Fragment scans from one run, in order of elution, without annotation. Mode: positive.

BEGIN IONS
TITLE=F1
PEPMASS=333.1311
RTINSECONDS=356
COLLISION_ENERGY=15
129.065 18
144.102 14
147.116 19
159.118 22
170.109 24
186.136 13
197.125 16
215.799 25
254.197 18
333.131 999
END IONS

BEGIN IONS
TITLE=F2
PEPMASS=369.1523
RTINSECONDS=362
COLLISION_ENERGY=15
105.068 822
109.102 712
119.087 712
129.073 743
136.020 746
143.088 746
147.117 999
159.119 597
284.166 723
328.063 712
END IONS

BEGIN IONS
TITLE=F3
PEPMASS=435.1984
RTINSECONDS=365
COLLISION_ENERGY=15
173.059 362
220.130 141
220.138 141
258.149 146
259.130 152
259.148 192
262.179 999
359.107 196
359.117 246
435.195 130
END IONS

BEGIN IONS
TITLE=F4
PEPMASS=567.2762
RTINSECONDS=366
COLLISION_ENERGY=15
159.119 471
197.064 577
256.957 509
267.092 442
277.997 451
330.139 490
390.236 730
391.249 682
456.163 507
567.277 999
END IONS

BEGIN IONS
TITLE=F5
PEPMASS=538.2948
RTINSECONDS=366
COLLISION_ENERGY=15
175.010 721
175.048 949
256.047 804
267.094 999
317.134 772
362.239 788
366.165 885
403.153 804
415.165 756
519.325 804
END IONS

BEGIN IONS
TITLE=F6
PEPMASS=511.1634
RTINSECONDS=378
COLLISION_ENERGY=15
175.044 113
229.054 37
231.068 49
245.023 27
257.049 29
275.059 999
276.062 160
277.053 31
293.069 28
511.164 56
END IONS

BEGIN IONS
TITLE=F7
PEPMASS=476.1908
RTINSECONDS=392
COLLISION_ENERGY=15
151.080 260
175.040 956
175.094 237
229.083 250
230.857 250
233.140 279
243.150 401
301.156 999
304.188 285
304.195 375
END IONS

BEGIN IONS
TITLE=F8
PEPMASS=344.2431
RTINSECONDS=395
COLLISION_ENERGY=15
115.054 747
119.131 558
131.053 547
144.103 599
145.049 484
183.082 673
205.089 473
215.109 547
237.132 999
272.164 494
END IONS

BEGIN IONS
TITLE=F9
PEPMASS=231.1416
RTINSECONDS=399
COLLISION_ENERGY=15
107.089 683
117.071 999
128.058 719
129.071 859
133.090 736
133.103 964
155.087 754
157.102 683
171.080 806
183.077 824
END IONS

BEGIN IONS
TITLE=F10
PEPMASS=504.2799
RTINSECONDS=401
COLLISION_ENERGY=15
141.071 174
169.067 145
197.059 116
227.071 363
240.902 148
329.173 368
329.207 214
332.180 128
332.190 139
504.279 999
END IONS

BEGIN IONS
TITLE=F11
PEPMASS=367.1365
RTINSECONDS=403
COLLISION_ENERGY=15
115.055 597
140.002 999
167.088 686
173.873 641
182.013 626
199.019 850
203.076 775
227.112 552
263.134 760
269.190 552
END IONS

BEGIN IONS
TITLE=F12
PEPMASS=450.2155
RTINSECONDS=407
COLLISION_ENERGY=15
226.148 54
273.149 47
275.162 999
276.163 84
276.170 107
277.177 158
277.187 50
347.072 38
357.206 36
371.185 32
END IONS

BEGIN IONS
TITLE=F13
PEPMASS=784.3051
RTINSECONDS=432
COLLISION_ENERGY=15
161.133 18
229.120 59
295.129 18
387.142 79
405.152 999
406.156 26
END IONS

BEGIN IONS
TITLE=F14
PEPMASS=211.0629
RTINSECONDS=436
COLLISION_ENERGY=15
100.958 510
124.991 432
125.917 729
126.068 459
128.063 621
137.024 594
141.070 513
168.084 594
171.083 999
194.096 513
END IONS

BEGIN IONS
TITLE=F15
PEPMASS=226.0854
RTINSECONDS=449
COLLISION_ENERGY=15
117.988 699
143.086 549
158.071 475
161.133 999
166.069 649
166.086 674
169.064 575
170.069 375
183.118 350
211.031 500
END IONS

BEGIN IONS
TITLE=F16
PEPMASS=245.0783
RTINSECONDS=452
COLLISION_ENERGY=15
104.054 439
105.070 559
107.049 460
130.072 420
131.117 300
161.133 480
173.095 340
199.097 400
205.146 999
241.868 659
END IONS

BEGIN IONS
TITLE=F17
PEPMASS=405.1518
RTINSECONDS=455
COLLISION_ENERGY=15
114.986 566
119.085 679
149.097 547
193.017 509
196.915 773
219.107 471
263.094 509
263.153 999
286.913 660
368.782 622
END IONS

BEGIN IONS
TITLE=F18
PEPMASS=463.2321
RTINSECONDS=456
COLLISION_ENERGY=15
133.110 785
137.062 999
159.119 975
163.007 666
241.125 975
288.125 690
291.231 809
363.016 714
390.178 975
423.785 904
END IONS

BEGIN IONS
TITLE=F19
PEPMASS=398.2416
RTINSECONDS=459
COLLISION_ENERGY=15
398.242 999
END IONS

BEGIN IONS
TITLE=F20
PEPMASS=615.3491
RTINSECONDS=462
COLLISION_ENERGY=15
132.843 186
305.770 157
374.849 186
405.158 174
439.316 674
439.324 263
445.273 171
480.240 216
594.629 251
615.348 999
END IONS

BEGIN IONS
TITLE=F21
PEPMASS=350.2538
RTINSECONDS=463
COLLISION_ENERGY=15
115.093 999
116.095 354
132.904 322
148.089 306
152.979 370
213.100 354
237.125 387
270.132 467
293.210 548
300.085 483
END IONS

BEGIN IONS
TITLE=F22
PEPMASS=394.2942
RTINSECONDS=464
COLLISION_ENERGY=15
171.072 387
195.101 354
203.109 370
242.197 419
284.999 370
286.144 547
298.727 370
311.039 693
359.242 403
376.264 999
END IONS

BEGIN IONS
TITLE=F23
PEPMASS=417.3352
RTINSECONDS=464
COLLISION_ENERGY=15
107.083 682
149.133 658
227.127 634
232.905 609
264.230 634
265.116 707
275.081 853
282.182 609
307.160 682
309.223 999
END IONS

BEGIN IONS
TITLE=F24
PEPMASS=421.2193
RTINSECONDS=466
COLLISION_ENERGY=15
137.818 589
163.028 653
191.911 512
191.942 743
217.033 948
270.770 999
305.245 551
341.270 563
361.728 717
418.719 666
END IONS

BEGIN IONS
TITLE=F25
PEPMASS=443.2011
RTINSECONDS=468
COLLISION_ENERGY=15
118.976 371
151.074 209
174.999 182
197.069 203
198.189 196
199.070 196
202.999 230
269.077 304
407.335 203
443.202 999
END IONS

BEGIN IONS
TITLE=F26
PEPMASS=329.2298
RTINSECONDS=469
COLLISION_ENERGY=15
114.951 683
140.999 500
149.998 500
164.874 579
184.091 579
197.099 999
213.058 605
217.845 841
285.203 526
329.231 596
END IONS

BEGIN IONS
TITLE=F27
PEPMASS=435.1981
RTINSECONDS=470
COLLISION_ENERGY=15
100.089 446
110.891 479
168.970 331
184.103 452
199.022 999
259.163 975
259.170 900
275.724 560
416.485 344
417.250 405
END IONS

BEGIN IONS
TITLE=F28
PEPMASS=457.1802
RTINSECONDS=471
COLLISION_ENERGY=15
195.051 306
267.126 189
281.146 999
281.152 976
282.151 254
315.369 202
340.831 228
378.129 241
403.284 254
450.750 254
END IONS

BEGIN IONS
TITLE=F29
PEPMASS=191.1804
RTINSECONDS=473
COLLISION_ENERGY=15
107.049 369
107.858 999
109.067 372
138.066 372
150.079 349
150.100 349
END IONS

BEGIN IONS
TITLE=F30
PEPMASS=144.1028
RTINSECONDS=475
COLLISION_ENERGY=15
115.053 452
128.068 434
133.090 447
144.100 999
END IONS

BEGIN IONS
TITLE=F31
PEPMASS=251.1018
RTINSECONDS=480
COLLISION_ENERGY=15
101.971 12
107.085 21
117.073 48
120.045 17
147.085 16
149.061 20
152.896 16
170.050 21
209.096 19
251.103 999
END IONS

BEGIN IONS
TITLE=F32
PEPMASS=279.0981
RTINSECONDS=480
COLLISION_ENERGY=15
106.065 126
173.053 120
183.034 137
199.006 200
201.044 182
201.049 999
207.984 286
210.184 160
242.076 160
279.101 137
END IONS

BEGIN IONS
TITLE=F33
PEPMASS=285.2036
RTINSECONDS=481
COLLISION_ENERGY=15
106.085 510
115.054 680
141.071 680
159.113 425
165.971 701
168.880 574
194.881 489
239.152 489
282.217 786
285.202 999
END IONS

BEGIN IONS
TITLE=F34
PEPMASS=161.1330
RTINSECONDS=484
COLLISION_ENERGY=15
105.070 619
117.067 547
120.081 999
128.298 452
139.260 428
155.721 547
END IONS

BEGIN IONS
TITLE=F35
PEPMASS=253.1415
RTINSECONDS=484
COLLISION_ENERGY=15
147.088 392
152.064 509
156.094 901
167.062 328
174.863 999
176.142 646
181.074 392
184.888 313
187.110 470
226.218 431
END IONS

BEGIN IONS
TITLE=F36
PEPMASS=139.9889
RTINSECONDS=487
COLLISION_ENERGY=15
108.079 239
119.088 293
122.061 174
125.059 999
129.841 174
130.029 282
130.960 261
131.897 271
134.906 174
135.889 206
END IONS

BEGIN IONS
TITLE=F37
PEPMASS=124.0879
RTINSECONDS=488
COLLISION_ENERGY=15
120.498 999
END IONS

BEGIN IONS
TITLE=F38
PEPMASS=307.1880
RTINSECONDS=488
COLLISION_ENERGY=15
135.082 547
151.104 471
156.891 414
184.875 490
197.048 716
207.113 536
224.138 754
225.143 999
234.120 659
301.081 434
END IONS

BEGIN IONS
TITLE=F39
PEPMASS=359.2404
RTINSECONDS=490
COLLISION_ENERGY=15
122.027 32
170.944 26
256.989 25
285.343 24
292.838 36
305.221 24
307.273 30
321.982 36
353.681 25
359.241 999
END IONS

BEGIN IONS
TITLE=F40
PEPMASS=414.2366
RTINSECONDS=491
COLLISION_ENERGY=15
137.096 905
149.130 840
181.865 999
265.197 562
270.245 749
270.835 500
303.896 624
338.000 749
355.210 812
376.206 624
END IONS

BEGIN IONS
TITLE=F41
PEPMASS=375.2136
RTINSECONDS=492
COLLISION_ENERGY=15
162.136 457
186.937 457
216.052 885
251.818 599
254.164 485
256.236 714
263.090 628
313.327 799
345.083 999
375.219 771
END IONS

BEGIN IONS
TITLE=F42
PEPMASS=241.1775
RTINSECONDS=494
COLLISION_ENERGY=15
117.886 734
123.896 714
135.880 734
163.005 999
163.208 734
178.993 877
187.170 714
193.997 745
226.281 999
235.813 693
END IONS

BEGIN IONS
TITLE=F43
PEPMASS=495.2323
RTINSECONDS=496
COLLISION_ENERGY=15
128.951 200
183.084 143
228.903 179
241.108 195
272.862 159
278.167 102
287.154 149
344.237 133
478.334 133
495.230 999
END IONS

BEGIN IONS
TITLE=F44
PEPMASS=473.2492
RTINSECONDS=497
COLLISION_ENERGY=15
180.898 605
185.888 368
220.995 789
272.863 394
329.842 657
352.310 526
393.804 552
440.260 999
458.858 710
END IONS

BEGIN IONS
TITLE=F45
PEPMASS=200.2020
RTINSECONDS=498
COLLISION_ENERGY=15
103.113 859
104.982 719
113.966 999
133.065 460
134.105 559
147.094 539
158.879 699
170.018 539
182.046 519
186.083 460
END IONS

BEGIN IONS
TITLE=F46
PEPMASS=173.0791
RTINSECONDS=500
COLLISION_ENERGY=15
102.047 577
106.055 884
128.058 845
135.068 999
169.104 615
END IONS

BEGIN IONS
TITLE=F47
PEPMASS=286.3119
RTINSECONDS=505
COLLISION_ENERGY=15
141.047 446
143.088 829
159.095 489
169.102 574
194.049 617
204.136 595
212.117 999
213.117 361
269.204 638
270.164 361
END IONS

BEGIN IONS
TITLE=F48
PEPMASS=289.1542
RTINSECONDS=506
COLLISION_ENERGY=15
100.098 856
102.098 553
121.971 571
138.996 999
188.970 589
190.065 606
192.103 714
219.153 660
230.822 624
240.142 820
END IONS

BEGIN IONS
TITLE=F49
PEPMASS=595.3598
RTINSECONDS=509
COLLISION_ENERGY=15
256.880 469
303.060 530
309.259 469
326.896 575
399.772 711
437.383 999
455.168 605
474.810 469
498.007 545
576.007 818
END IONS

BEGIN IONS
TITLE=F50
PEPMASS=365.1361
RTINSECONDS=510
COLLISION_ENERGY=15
108.845 629
151.045 409
157.804 400
161.132 812
264.159 819
321.808 589
327.084 400
340.789 480
350.142 410
365.132 999
END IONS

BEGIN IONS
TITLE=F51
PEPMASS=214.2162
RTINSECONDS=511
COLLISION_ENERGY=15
122.939 699
141.071 466
183.091 633
195.122 999
END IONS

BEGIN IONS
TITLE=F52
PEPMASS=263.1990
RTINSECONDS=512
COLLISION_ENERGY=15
105.068 885
115.056 590
122.103 840
131.086 318
206.191 318
211.114 386
239.775 999
248.119 522
250.161 568
END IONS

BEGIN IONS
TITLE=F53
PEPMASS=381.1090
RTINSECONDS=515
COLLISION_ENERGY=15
162.095 646
172.823 401
213.017 500
253.257 401
257.288 999
259.979 421
266.031 411
281.299 411
310.841 509
333.072 441
END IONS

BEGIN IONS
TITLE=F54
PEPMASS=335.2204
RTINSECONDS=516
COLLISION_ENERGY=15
164.929 409
219.012 484
223.084 424
237.120 515
242.284 545
260.120 590
262.273 394
275.030 409
276.133 469
335.223 999
END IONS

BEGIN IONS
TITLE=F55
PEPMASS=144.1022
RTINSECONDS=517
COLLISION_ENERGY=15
100.743 828
115.055 684
117.035 540
144.100 999
END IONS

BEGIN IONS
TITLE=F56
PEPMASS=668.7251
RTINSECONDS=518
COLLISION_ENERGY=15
252.972 64
335.960 54
452.761 48
505.086 59
556.491 60
611.786 48
621.977 49
641.057 54
645.340 48
668.726 999
END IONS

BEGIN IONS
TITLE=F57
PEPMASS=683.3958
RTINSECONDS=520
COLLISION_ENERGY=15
184.890 82
375.197 141
421.225 88
499.867 90
617.783 110
624.440 100
640.363 86
660.049 80
683.389 705
683.405 999
END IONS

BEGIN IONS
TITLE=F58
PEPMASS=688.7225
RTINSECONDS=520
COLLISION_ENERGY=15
264.099 503
271.150 288
458.966 312
656.278 312
665.700 536
668.716 815
669.063 999
669.395 288
670.122 320
688.719 678
END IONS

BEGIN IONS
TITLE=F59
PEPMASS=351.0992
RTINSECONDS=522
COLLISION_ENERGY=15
145.065 563
164.910 661
178.078 577
190.002 802
230.053 971
270.143 549
281.760 577
290.858 605
293.239 689
337.047 999
END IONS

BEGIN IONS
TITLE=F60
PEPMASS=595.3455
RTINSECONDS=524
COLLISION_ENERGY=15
185.894 36
206.051 32
350.806 38
534.008 52
534.819 46
551.320 46
551.663 35
552.655 42
566.321 108
595.346 999
END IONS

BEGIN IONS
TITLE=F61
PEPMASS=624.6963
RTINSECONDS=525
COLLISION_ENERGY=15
131.088 69
251.099 63
287.143 65
370.145 58
392.671 55
519.173 66
573.326 78
582.647 75
608.676 98
624.692 999
END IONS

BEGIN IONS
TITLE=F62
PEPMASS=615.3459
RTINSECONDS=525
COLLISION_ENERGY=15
200.859 484
221.141 469
322.037 636
494.201 484
508.168 802
515.088 484
595.345 802
595.676 908
595.697 999
605.609 651
END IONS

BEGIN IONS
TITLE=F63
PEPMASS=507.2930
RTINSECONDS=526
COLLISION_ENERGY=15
130.943 55
203.931 103
231.981 57
341.650 54
376.104 63
482.563 60
487.087 69
492.261 73
504.813 72
507.292 999
END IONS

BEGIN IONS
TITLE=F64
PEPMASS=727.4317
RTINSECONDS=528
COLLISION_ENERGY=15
419.225 13
457.503 11
507.780 12
559.297 11
559.309 9
592.488 8
684.377 16
692.898 8
695.595 9
727.432 999
END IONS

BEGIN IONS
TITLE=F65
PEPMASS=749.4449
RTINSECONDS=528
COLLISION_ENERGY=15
170.968 23
232.985 33
262.947 22
361.689 24
464.316 23
547.421 36
551.300 40
647.855 26
651.998 26
749.445 999
END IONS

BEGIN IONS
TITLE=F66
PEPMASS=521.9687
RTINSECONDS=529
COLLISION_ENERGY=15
155.068 248
184.891 156
252.170 280
293.077 176
330.206 169
380.823 215
487.779 215
497.218 202
521.964 730
521.975 999
END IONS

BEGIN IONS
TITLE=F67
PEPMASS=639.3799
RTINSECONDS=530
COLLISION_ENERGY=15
239.001 20
261.211 10
287.147 12
417.329 10
451.859 10
463.214 9
516.108 9
596.325 12
610.701 12
639.380 999
END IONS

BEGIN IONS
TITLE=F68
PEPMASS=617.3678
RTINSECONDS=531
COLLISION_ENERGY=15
277.223 18
331.172 10
428.230 11
481.757 12
491.337 14
507.280 12
569.244 13
600.265 9
611.243 13
617.367 999
END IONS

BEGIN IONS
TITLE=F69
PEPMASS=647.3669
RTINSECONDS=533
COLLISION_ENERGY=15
159.146 87
174.187 90
193.047 170
200.863 100
335.124 116
392.029 244
486.806 96
507.288 109
551.473 125
647.362 999
END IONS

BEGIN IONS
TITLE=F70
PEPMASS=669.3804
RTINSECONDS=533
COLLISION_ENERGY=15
129.897 194
200.867 172
299.252 194
344.796 172
406.779 229
406.845 251
495.260 208
568.011 229
624.019 401
669.381 999
END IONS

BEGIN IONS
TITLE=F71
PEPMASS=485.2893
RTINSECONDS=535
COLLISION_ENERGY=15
145.178 52
233.787 37
241.203 54
243.980 40
263.728 63
323.704 45
368.891 55
422.516 39
477.824 41
485.286 999
END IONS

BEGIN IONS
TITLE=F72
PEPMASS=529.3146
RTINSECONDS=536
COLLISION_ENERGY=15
211.122 233
292.045 208
378.792 202
388.423 214
401.074 202
443.494 303
462.145 202
520.604 208
529.310 742
529.322 999
END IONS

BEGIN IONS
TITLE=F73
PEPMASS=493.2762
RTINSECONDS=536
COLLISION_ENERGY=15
133.088 509
262.953 452
305.183 434
322.233 547
348.073 434
351.095 434
363.179 490
416.059 490
421.087 999
493.273 490
END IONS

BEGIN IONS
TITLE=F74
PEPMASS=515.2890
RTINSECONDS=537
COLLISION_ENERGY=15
114.068 549
140.899 599
311.125 666
321.776 488
329.191 644
362.821 511
369.160 488
444.143 511
463.258 488
469.277 999
END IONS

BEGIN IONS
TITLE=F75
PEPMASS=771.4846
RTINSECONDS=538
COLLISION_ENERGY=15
215.005 7
324.054 6
340.117 6
366.438 7
385.858 6
536.040 6
685.384 25
686.376 9
765.868 9
771.484 999
END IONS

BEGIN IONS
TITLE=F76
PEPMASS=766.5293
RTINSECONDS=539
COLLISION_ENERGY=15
247.214 328
291.230 963
316.803 306
447.256 328
467.081 552
566.830 298
643.499 507
702.055 328
749.486 306
766.521 999
END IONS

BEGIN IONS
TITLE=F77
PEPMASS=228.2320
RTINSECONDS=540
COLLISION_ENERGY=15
102.092 188
107.060 138
144.139 116
148.086 140
157.049 110
167.926 152
183.152 159
202.132 128
226.077 104
228.230 999
END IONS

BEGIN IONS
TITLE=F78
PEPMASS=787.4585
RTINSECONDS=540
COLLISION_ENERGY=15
364.665 184
647.574 175
700.452 189
706.724 166
712.422 234
717.016 171
730.870 153
750.924 153
756.955 409
787.464 999
END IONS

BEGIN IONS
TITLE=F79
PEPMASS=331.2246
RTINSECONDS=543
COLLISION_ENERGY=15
131.947 411
161.182 280
172.874 293
174.170 286
191.795 330
277.285 423
287.280 318
290.750 436
309.024 286
331.227 999
END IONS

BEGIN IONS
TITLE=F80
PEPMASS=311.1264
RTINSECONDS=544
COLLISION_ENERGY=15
158.095 421
184.888 473
188.119 876
212.112 421
213.149 386
213.818 701
222.104 911
225.107 999
288.868 543
305.719 456
END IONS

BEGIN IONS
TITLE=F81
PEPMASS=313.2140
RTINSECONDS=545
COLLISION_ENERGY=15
114.933 791
126.979 916
147.091 624
158.023 624
198.125 998
268.711 624
271.169 999
273.183 666
313.211 833
END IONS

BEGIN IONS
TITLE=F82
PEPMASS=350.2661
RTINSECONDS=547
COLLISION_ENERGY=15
170.210 918
181.099 795
189.115 734
202.940 918
216.868 958
221.848 999
223.049 734
267.111 958
291.166 775
311.130 999
END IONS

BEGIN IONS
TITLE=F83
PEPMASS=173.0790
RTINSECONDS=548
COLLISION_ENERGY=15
117.055 810
117.059 826
118.068 586
144.074 861
159.094 723
159.119 999
END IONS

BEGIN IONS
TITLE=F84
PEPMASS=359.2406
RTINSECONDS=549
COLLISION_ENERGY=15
160.111 56
163.142 68
189.057 47
278.823 50
285.147 101
310.665 110
321.144 56
344.258 68
344.854 56
359.240 999
END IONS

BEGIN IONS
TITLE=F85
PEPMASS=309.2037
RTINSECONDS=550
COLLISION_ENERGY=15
102.968 714
103.055 785
178.077 839
201.911 678
210.149 981
215.830 928
239.889 839
290.717 660
294.865 999
300.713 731
END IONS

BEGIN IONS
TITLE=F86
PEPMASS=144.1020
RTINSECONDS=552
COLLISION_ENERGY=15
102.955 261
144.103 999
END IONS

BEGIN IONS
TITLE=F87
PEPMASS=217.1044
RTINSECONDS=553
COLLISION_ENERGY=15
107.061 999
116.948 340
134.098 840
135.088 409
143.072 363
144.081 818
145.090 545
202.119 477
205.129 363
217.103 568
END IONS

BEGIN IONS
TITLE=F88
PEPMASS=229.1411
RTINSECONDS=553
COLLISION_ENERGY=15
106.068 462
148.089 592
154.124 999
163.100 759
174.124 370
174.133 367
186.108 721
200.107 481
213.113 500
214.121 462
END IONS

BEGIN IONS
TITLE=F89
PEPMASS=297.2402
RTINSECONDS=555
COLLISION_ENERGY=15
124.063 377
138.849 393
189.877 412
196.070 342
200.938 386
204.185 666
255.158 491
259.179 430
263.710 579
297.242 999
END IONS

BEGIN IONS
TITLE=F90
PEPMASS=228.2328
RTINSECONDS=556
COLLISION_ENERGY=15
101.966 767
140.052 973
142.091 999
172.115 501
173.111 649
190.093 855
211.130 619
213.124 649
214.115 589
228.230 586
END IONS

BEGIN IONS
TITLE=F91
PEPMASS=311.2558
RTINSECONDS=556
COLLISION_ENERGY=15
118.053 222
180.092 423
210.136 373
252.150 434
261.755 232
268.266 595
276.227 282
281.094 232
284.112 302
311.258 999
END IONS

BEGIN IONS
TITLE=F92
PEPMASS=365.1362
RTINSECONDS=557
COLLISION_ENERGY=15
142.079 207
158.032 207
161.133 207
171.100 281
223.041 148
243.981 392
244.052 148
267.142 148
317.161 192
365.135 999
END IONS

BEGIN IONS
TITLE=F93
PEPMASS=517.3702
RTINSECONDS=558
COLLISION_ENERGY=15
140.028 29
190.992 23
238.061 26
303.766 25
351.068 22
352.814 25
439.038 25
446.200 29
446.398 34
517.370 999
END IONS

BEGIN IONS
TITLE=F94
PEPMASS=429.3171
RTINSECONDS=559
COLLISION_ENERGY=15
158.965 10
311.294 24
375.978 6
429.318 999
END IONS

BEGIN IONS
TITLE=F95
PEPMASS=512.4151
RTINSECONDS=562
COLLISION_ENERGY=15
106.952 771
184.890 628
227.164 856
234.003 542
242.852 885
284.089 599
304.866 771
361.135 999
437.047 685
481.304 599
END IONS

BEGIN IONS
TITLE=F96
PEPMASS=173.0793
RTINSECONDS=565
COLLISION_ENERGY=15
117.014 705
130.968 617
133.065 441
144.081 558
146.097 470
158.071 999
159.068 470
159.100 558
END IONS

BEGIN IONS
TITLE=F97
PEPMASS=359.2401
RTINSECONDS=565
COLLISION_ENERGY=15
130.066 74
157.102 54
165.016 45
173.136 48
178.786 59
201.091 74
257.784 45
319.186 73
340.348 54
359.241 999
END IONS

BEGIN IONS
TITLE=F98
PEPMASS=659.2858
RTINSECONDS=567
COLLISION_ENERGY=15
313.127 42
334.060 48
359.428 43
441.092 57
456.498 43
561.990 47
578.748 41
611.188 42
624.881 45
659.284 999
END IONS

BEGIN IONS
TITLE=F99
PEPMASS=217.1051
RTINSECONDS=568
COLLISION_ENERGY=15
118.054 373
122.062 313
146.085 356
149.106 343
158.032 447
173.108 999
174.055 388
176.105 446
178.111 283
192.099 343
END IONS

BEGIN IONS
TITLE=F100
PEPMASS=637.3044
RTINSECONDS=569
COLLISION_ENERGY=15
232.952 353
262.864 353
283.259 999
284.044 353
311.257 353
360.357 585
469.118 341
501.242 402
581.253 670
615.351 353
END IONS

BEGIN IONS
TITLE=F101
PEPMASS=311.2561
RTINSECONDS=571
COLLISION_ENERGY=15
100.911 105
121.022 89
123.048 95
131.105 86
179.882 109
228.795 109
236.958 105
275.204 119
306.032 85
311.254 999
END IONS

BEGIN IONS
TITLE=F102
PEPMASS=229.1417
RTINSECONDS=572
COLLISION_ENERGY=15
108.082 444
130.068 421
144.070 322
148.088 721
159.095 599
163.125 299
167.076 266
186.092 244
187.110 300
229.142 999
END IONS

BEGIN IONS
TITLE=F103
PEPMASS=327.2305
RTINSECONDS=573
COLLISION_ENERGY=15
153.073 338
165.112 394
186.223 999
188.228 366
207.127 605
215.092 324
227.069 310
252.302 478
260.227 408
299.222 450
END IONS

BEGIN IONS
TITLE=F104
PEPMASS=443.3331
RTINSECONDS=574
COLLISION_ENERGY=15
106.954 331
111.119 249
121.064 212
230.119 313
269.105 212
312.301 249
323.125 313
335.162 340
376.956 276
443.332 999
END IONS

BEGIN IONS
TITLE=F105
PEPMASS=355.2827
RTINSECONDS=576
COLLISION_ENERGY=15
104.079 51
129.091 62
136.077 70
144.082 56
184.112 56
186.909 54
260.159 54
289.921 54
341.024 54
355.285 999
END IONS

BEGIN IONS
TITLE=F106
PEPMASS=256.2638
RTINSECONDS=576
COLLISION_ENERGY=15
110.116 458
157.102 361
173.083 361
174.115 361
175.089 430
176.076 444
184.091 319
209.023 402
240.122 305
256.264 999
END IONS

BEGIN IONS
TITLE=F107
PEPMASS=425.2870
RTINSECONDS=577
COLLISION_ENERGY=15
184.889 164
255.859 164
309.275 196
309.282 161
322.869 171
367.105 171
369.123 283
378.915 194
385.186 216
425.288 999
END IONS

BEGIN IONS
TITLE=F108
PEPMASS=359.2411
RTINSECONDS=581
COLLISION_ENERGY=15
135.004 32
158.031 34
172.114 41
184.891 56
200.152 45
224.028 32
255.101 54
321.241 45
333.253 41
359.242 999
END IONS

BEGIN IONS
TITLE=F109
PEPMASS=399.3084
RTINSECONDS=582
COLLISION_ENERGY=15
122.900 266
128.954 155
230.102 141
283.260 999
297.045 148
301.176 155
307.193 348
340.367 333
356.070 148
399.312 813
END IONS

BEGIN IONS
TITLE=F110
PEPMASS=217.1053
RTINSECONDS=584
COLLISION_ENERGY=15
108.065 736
121.091 789
149.073 841
171.902 735
175.103 605
176.118 999
191.091 526
191.137 710
192.084 815
208.041 605
END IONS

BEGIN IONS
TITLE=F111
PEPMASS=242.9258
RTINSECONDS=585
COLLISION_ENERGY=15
116.047 599
116.073 441
124.088 910
176.125 999
187.128 644
201.112 688
202.086 488
215.139 466
225.071 599
228.176 466
END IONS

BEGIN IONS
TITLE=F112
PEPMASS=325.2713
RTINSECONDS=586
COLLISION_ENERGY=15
108.046 881
167.176 717
176.170 564
182.963 999
186.224 764
266.140 811
270.924 540
297.311 646
316.802 529
325.270 693
END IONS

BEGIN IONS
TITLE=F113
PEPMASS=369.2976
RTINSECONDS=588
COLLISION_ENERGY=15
159.128 122
259.950 103
280.145 122
282.087 103
294.729 117
297.241 132
305.671 147
342.103 206
351.757 215
369.297 999
END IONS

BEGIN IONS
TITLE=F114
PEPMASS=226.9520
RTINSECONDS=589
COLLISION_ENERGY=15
121.080 509
134.096 377
142.087 577
147.090 511
149.079 422
182.117 422
187.120 755
188.116 999
196.097 422
214.109 577
END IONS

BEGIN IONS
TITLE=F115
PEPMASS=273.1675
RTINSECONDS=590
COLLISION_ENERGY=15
117.072 999
118.067 422
128.018 459
128.057 733
132.081 821
144.056 422
169.085 440
175.103 422
176.149 489
230.096 599
END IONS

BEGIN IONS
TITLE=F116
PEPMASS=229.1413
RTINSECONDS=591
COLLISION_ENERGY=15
125.151 999
132.053 542
132.067 626
168.835 508
174.128 863
177.896 610
179.828 660
188.037 525
188.116 525
225.803 610
END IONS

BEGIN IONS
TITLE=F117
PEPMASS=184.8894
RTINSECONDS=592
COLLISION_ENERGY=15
107.074 704
131.059 309
146.088 272
147.094 309
153.059 291
156.080 291
160.085 527
162.125 999
END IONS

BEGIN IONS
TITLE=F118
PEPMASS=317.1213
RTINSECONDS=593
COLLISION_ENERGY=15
107.074 435
149.106 312
168.056 254
174.092 217
184.890 500
202.160 160
220.111 160
297.052 145
317.119 999
317.126 417
END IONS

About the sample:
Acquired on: Waters SYNAPT G2-S
